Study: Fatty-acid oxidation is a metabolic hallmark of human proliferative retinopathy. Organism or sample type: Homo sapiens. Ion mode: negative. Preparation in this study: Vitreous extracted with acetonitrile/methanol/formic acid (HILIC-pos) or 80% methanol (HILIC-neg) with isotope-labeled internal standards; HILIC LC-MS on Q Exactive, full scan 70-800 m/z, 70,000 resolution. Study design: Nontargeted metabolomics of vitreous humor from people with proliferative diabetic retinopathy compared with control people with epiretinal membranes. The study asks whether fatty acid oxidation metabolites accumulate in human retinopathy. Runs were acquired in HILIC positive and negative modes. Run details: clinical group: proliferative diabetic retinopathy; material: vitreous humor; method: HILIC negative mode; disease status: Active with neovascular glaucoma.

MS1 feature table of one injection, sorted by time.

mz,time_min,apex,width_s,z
262.231,1.05,1.6e5,25,-
143.021,1.05,1.5e5,10,-
510.312,1.05,1.4e6,8,-
99.045,1.05,6.5e5,13,1
514.324,1.05,3.1e5,5,-
232.979,1.05,3.1e5,58,-
487.306,1.05,2.9e5,6,-
267.091,1.05,2.2e5,9,-
313.130,1.05,1.9e5,4,-
331.140,1.05,1.7e5,7,-
373.187,1.05,1.7e5,7,-
359.171,1.05,1.6e5,6,-
391.238,1.05,1.5e5,2,-
309.171,1.05,1.5e5,7,-
259.119,1.05,1.4e5,6,-
291.102,1.05,1.4e5,8,-
199.098,1.05,1.3e5,5,-
151.077,1.05,1.3e5,1,-
327.182,1.05,1.3e5,7,-
285.101,1.06,1.4e6,53,1
253.021,1.06,1.2e6,59,-
271.085,1.06,8.0e5,53,-
271.166,1.06,4.3e5,7,1
527.345,1.06,3.9e5,5,1
416.270,1.06,2.9e5,14,-
194.053,1.06,2.7e5,19,-
97.066,1.06,2.4e5,14,-
474.222,1.06,2.4e5,11,1
407.281,1.06,2.3e5,14,-
387.203,1.06,2.1e5,7,-
511.350,1.06,1.8e5,5,-
201.026,1.06,1.5e5,12,-
257.139,1.06,1.4e5,5,-
343.177,1.06,1.4e5,6,-
331.177,1.06,1.4e5,8,-
508.317,1.06,1.3e5,7,-
195.103,1.06,1.3e5,4,-
143.071,1.06,1.3e5,7,-
334.144,1.06,1.3e5,7,-
375.203,1.06,1.3e5,3,-
525.344,1.06,1.2e5,7,-
271.119,1.06,5.0e5,11,1
257.046,1.06,3.7e5,75,-
155.947,1.06,3.4e5,24,-
345.156,1.06,2.2e5,11,-
315.145,1.06,2.2e5,8,-
259.155,1.06,1.9e5,11,-
301.130,1.06,1.8e5,11,-
137.061,1.06,1.6e5,11,-
185.082,1.07,4.1e5,9,-
113.061,1.07,3.9e5,13,-
433.297,1.07,3.7e5,13,1
329.161,1.07,3.4e5,8,-
257.103,1.07,2.6e5,12,-
286.046,1.07,2.1e5,6,-
273.134,1.07,2.0e5,11,-
97.029,1.07,1.6e5,13,-
255.124,1.07,1.6e5,6,-
90.986,1.07,1.6e6,3,-
473.218,1.07,8.1e5,12,-
113.022,1.07,7.6e5,5,-
205.054,1.07,2.3e5,46,-
243.124,1.07,1.5e5,8,-
87.045,1.07,1.5e5,6,-
371.172,1.07,1.4e5,4,-
95.050,1.07,1.3e5,4,-
89.024,1.08,1.6e6,2,-
201.077,1.08,4.7e5,12,-
155.072,1.08,4.4e5,13,-
317.161,1.08,3.0e5,11,-
287.114,1.08,2.9e5,12,-
239.092,1.08,2.7e5,7,-
195.051,1.08,2.1e5,15,-
333.156,1.08,2.0e5,11,-
139.077,1.08,1.9e5,10,-
169.087,1.08,1.4e5,7,-
141.011,1.08,1.3e5,6,-
389.182,1.08,1.2e5,4,-
227.092,1.08,1.2e5,3,-
159.066,1.08,1.8e5,10,-
494.302,1.08,1.7e5,11,-
347.172,1.08,1.3e5,2,-
343.140,1.08,1.2e5,7,-
181.087,1.08,1.2e5,9,-
111.045,1.09,1.7e5,14,-
117.001,1.09,1.4e5,21,-
275.150,1.09,4.3e5,11,-
390.255,1.09,1.5e5,7,-
156.013,1.10,1.0e6,184,-
116.072,1.10,2.2e5,32,-
215.093,1.10,1.9e5,12,-
71.014,1.10,1.3e5,4,-
145.014,1.10,7.4e5,1,-
217.108,1.10,4.2e5,13,-
211.065,1.10,3.1e5,24,-
89.024,1.11,1.6e6,2,-
130.087,1.11,1.7e5,50,-
115.004,1.11,1.7e5,2,-
129.061,1.12,9.3e5,1,-
212.061,1.12,2.5e5,3,-
174.955,1.13,6.5e5,61,-
253.075,1.13,2.0e5,22,-
99.006,1.13,4.1e5,83,-
89.024,1.14,1.6e6,1,-
146.025,1.14,3.5e5,12,-
175.037,1.15,2.2e5,2,-
511.329,1.15,1.8e5,13,-
141.001,1.15,1.7e5,1,-
115.004,1.16,4.9e5,3,-
89.024,1.16,1.6e6,1,-
112.052,1.16,7.2e5,1,-
175.036,1.16,2.7e5,11,-
71.014,1.16,3.1e5,3,-
90.986,1.17,1.5e6,4,-
261.138,1.17,1.7e5,6,-
211.073,1.17,1.4e5,8,-
173.958,1.17,9.7e5,62,-
136.991,1.17,1.3e5,2,-
175.036,1.18,2.6e5,12,-
289.129,1.18,1.5e5,9,-
226.181,1.18,1.3e5,9,-
117.019,1.18,3.1e5,11,-
175.051,1.18,2.8e5,7,-
249.038,1.18,2.6e5,49,-
115.040,1.18,2.6e5,25,-
175.061,1.18,2.5e5,9,-
127.040,1.18,2.5e5,14,-
152.055,1.18,2.3e5,10,-
129.056,1.18,1.9e5,18,-
233.924,1.18,1.4e5,2,-
71.014,1.19,4.0e5,2,-
297.135,1.19,1.3e5,5,-
121.030,1.19,1.2e5,8,-
247.041,1.19,7.1e5,61,-
135.030,1.19,1.8e5,7,-
233.103,1.19,1.4e5,7,-
115.004,1.19,8.6e5,3,-
197.068,1.19,6.6e5,12,-
181.010,1.19,2.0e5,17,-
153.056,1.19,1.2e5,2,-
110.025,1.19,1.2e5,2,-
83.014,1.20,3.8e5,3,-
175.025,1.20,2.2e5,8,-
142.999,1.20,2.0e5,4,-
87.009,1.21,5.6e5,18,-
155.002,1.21,4.7e5,43,-
212.058,1.21,1.7e5,1,-
178.044,1.21,1.5e5,13,-
218.986,1.21,1.3e5,13,-
71.014,1.22,4.7e5,2,-
146.018,1.23,3.2e5,12,-
105.989,1.23,1.8e5,8,-
78.967,1.23,1.4e5,5,-
100.934,1.23,9.8e5,2,-
175.052,1.23,2.4e5,2,-
96.977,1.24,1.9e5,9,-
168.963,1.26,1.3e6,13,-
100.934,1.26,1.1e6,2,-
115.004,1.26,9.3e5,1,1
109.996,1.26,6.4e5,8,-
83.014,1.26,3.9e5,1,-
142.999,1.26,2.3e5,2,-
99.009,1.26,1.4e6,12,-
135.066,1.26,6.0e5,6,-
148.040,1.26,3.7e5,10,-
113.036,1.26,1.6e5,12,-
130.064,1.26,7.5e5,6,-
175.051,1.26,1.9e5,3,-
127.004,1.26,1.5e5,11,-
149.082,1.26,1.5e5,9,-
365.110,1.26,1.4e5,3,-
103.040,1.27,1.3e5,9,-
119.017,1.27,9.3e5,7,-
86.000,1.27,5.4e5,12,-
83.014,1.27,4.4e5,1,-
212.059,1.27,1.8e5,7,-
178.087,1.27,1.7e5,32,-
85.027,1.27,1.4e5,4,-
100.934,1.28,1.3e6,3,-
115.004,1.28,9.7e5,4,-
128.055,1.28,5.3e5,11,-
78.967,1.28,1.9e5,9,-
241.012,1.28,1.9e5,8,-
233.030,1.28,1.9e5,12,-
133.051,1.28,1.8e5,13,-
133.014,1.28,1.8e5,7,-
101.024,1.28,9.8e5,5,-
111.009,1.28,9.7e5,12,-
173.009,1.28,7.2e5,12,1
71.014,1.28,6.2e5,3,-
453.157,1.28,4.3e5,11,1
110.993,1.29,4.4e5,8,-
115.921,1.29,1.9e5,40,-
110.000,1.29,1.6e5,12,-
86.000,1.29,5.0e5,7,-
133.014,1.29,2.2e5,4,-
181.054,1.30,2.2e5,11,-
141.001,1.30,1.5e5,2,-
130.064,1.31,7.1e5,4,-
142.999,1.31,2.7e5,4,-
163.007,1.31,2.6e5,4,-
110.993,1.31,4.8e5,5,-
204.971,1.31,1.3e5,7,-
267.108,1.32,3.3e5,14,-
113.049,1.32,1.9e5,7,-
101.024,1.32,1.6e6,2,-
121.051,1.32,9.1e5,3,-
175.051,1.32,1.9e5,5,-
111.001,1.32,1.3e5,11,-
100.934,1.33,1.3e6,3,-
71.014,1.33,7.9e5,3,-
75.009,1.33,9.8e5,3,-
109.996,1.33,7.0e5,4,-
207.087,1.33,5.7e5,14,-
175.037,1.33,2.1e5,6,-
96.977,1.33,1.9e5,3,-
129.056,1.33,1.7e5,5,-
124.012,1.33,1.6e5,13,-
73.029,1.33,3.0e5,17,-
163.052,1.33,1.6e5,10,-
91.985,1.33,1.6e5,6,-
100.934,1.34,1.2e6,1,-
125.036,1.34,4.2e5,23,-
221.085,1.34,1.6e5,2,-
135.066,1.35,8.5e5,8,-
77.970,1.35,2.0e5,17,-
121.051,1.35,1.2e6,2,-
113.024,1.35,8.7e5,4,-
143.035,1.35,4.0e5,12,-
144.046,1.36,2.8e5,8,-
101.934,1.36,1.7e5,18,-
177.040,1.37,9.9e5,7,-
119.017,1.37,8.4e5,3,-
193.072,1.37,4.6e5,15,-
95.980,1.37,2.7e5,16,-
305.099,1.37,1.6e5,11,-
134.973,1.37,1.3e5,13,-
337.078,1.37,1.3e5,3,-
71.014,1.37,8.5e5,3,-
281.055,1.37,7.0e5,12,1
83.014,1.38,3.2e5,3,-
163.054,1.38,2.7e5,9,1
84.009,1.38,2.3e5,16,-
175.036,1.38,2.1e5,8,-
174.041,1.38,1.8e5,12,-
283.051,1.39,2.5e5,14,-
308.074,1.39,2.2e5,14,-
207.051,1.39,1.5e5,6,-
141.001,1.39,1.5e5,6,-
227.067,1.39,3.3e5,12,-
261.057,1.39,2.5e5,63,-
293.055,1.39,2.0e5,9,-
202.072,1.39,1.6e5,12,-
130.034,1.39,1.2e5,5,-
121.051,1.40,1.4e6,3,1
113.049,1.40,2.3e5,6,-
100.934,1.40,1.1e6,2,-
175.051,1.40,1.9e5,3,-
145.051,1.40,1.8e5,9,-
190.992,1.40,1.3e5,11,-
71.014,1.40,8.3e5,3,-
253.093,1.40,3.3e5,13,-
309.171,1.40,1.4e5,2,-
165.065,1.41,4.6e5,15,-
225.025,1.41,2.3e5,17,-
199.038,1.41,1.3e6,15,-
212.062,1.41,3.1e5,3,-
121.030,1.42,1.5e5,1,-
141.001,1.42,1.5e5,2,-
165.077,1.43,1.4e6,16,-
71.014,1.43,7.9e5,2,-
147.030,1.44,5.9e5,15,-
224.027,1.44,2.3e5,15,-
141.001,1.44,1.7e5,4,-
201.035,1.44,4.4e5,13,-
301.005,1.45,3.9e5,15,1
163.007,1.45,4.3e5,2,-
121.051,1.46,1.2e6,2,-
257.078,1.46,6.4e5,14,-
265.075,1.46,2.1e5,15,-
181.018,1.46,1.7e5,13,-
339.112,1.46,5.7e5,18,-
163.067,1.46,2.6e5,13,-
83.014,1.46,2.2e5,3,-
285.119,1.46,2.1e5,10,-
146.966,1.46,2.0e5,20,-
283.078,1.46,1.8e5,13,-
212.095,1.47,1.4e5,8,-
233.155,1.47,7.5e5,9,1
353.128,1.47,5.2e5,17,-
185.043,1.47,4.8e5,14,-
321.101,1.47,2.3e5,14,1
371.138,1.48,3.1e5,18,-
212.067,1.48,8.4e5,36,-
71.014,1.49,9.0e5,3,-
328.133,1.49,9.8e5,13,1
315.021,1.49,1.3e5,6,-
179.056,1.50,1.4e6,3,-
143.035,1.50,4.4e5,4,-
163.055,1.50,2.8e5,11,-
241.039,1.50,5.3e5,18,-
256.059,1.51,4.6e5,22,-
265.164,1.51,1.3e5,5,-
194.940,1.51,1.3e5,3,-
149.046,1.51,4.5e5,10,-
175.051,1.51,1.4e5,4,-
305.055,1.51,1.3e5,10,-
76.970,1.52,1.1e6,3,-
224.032,1.52,3.1e5,18,1
163.056,1.52,2.6e5,6,-
83.014,1.52,2.1e5,3,-
212.058,1.52,1.6e5,2,-
267.046,1.52,1.3e5,11,-
121.051,1.52,9.4e5,4,-
111.020,1.52,8.3e5,2,-
264.160,1.52,6.8e5,8,-
225.087,1.52,2.5e5,14,-
209.067,1.52,1.5e6,16,-
220.083,1.52,1.8e5,14,-
153.017,1.52,1.5e5,1,-
143.046,1.52,1.4e5,12,-
212.096,1.52,1.2e5,6,-
245.064,1.53,5.6e5,14,-
212.061,1.53,3.1e5,8,-
129.019,1.53,2.7e5,2,-
215.005,1.53,1.4e5,10,-
233.078,1.53,1.2e5,6,-
224.086,1.53,1.5e6,16,-
71.014,1.53,1.4e6,3,-
100.934,1.53,8.3e5,2,-
86.000,1.53,5.0e5,15,-
141.001,1.53,1.6e5,2,-
258.056,1.54,1.9e5,14,-
100.040,1.54,1.3e5,15,-
143.035,1.55,8.0e5,3,-
131.035,1.55,7.4e5,13,1
141.001,1.55,1.7e5,1,-
212.092,1.56,2.2e5,38,-
210.070,1.56,1.5e5,10,-
119.035,1.56,9.0e5,8,-
129.019,1.56,2.3e5,2,-
267.090,1.56,1.4e5,1,-
114.028,1.56,1.3e5,6,-
186.056,1.58,3.3e5,16,-
211.082,1.58,1.8e5,14,-
187.038,1.58,1.3e5,3,-
137.036,1.59,3.3e5,20,-
222.098,1.59,1.4e5,4,-
125.024,1.59,1.4e5,2,-
131.035,1.59,7.4e5,1,-
164.035,1.61,1.3e5,9,-
131.035,1.61,9.6e5,2,-
142.066,1.61,1.7e5,11,-
76.970,1.62,1.1e6,5,-
73.029,1.62,2.5e5,15,-
90.986,1.63,9.9e5,7,-
214.082,1.63,4.5e5,54,-
141.001,1.63,1.7e5,11,-
76.970,1.64,1.1e6,1,-
125.024,1.64,2.4e5,3,-
114.028,1.65,2.7e5,3,-
193.018,1.67,1.5e5,9,-
87.009,1.67,6.1e5,5,-
303.084,1.67,2.3e5,11,-
281.036,1.67,4.5e5,12,-
76.970,1.68,1.2e6,3,-
306.058,1.68,5.1e5,13,-
114.028,1.68,3.0e5,2,-
125.024,1.68,2.7e5,2,-
256.236,1.68,1.3e5,8,-
149.046,1.68,8.5e5,8,-
200.057,1.68,2.8e5,11,-
423.126,1.68,2.2e5,7,-
110.025,1.68,1.8e5,12,-
279.039,1.69,1.5e6,12,1
302.045,1.69,3.7e5,12,-
94.981,1.69,1.6e6,2,-
83.014,1.70,2.3e5,6,-
85.029,1.70,1.1e6,1,-
87.009,1.71,7.5e5,3,-
153.017,1.71,7.4e5,9,1
131.035,1.72,1.4e6,5,-
95.014,1.73,5.8e5,7,-
125.024,1.73,4.0e5,3,-
149.046,1.74,1.2e6,1,-
100.934,1.74,9.0e5,3,-
130.944,1.74,5.9e5,29,-
181.064,1.74,1.2e5,2,-
114.028,1.74,4.4e5,4,-
125.024,1.74,4.3e5,1,-
83.014,1.75,2.8e5,3,-
141.001,1.75,1.5e5,2,-
87.009,1.75,9.1e5,2,-
219.046,1.75,3.5e5,13,-
361.135,1.76,1.3e5,5,-
125.024,1.76,5.3e5,1,-
149.046,1.77,1.4e6,2,-
217.048,1.77,9.5e5,13,-
212.086,1.77,7.2e5,21,-
86.000,1.77,5.7e5,56,-
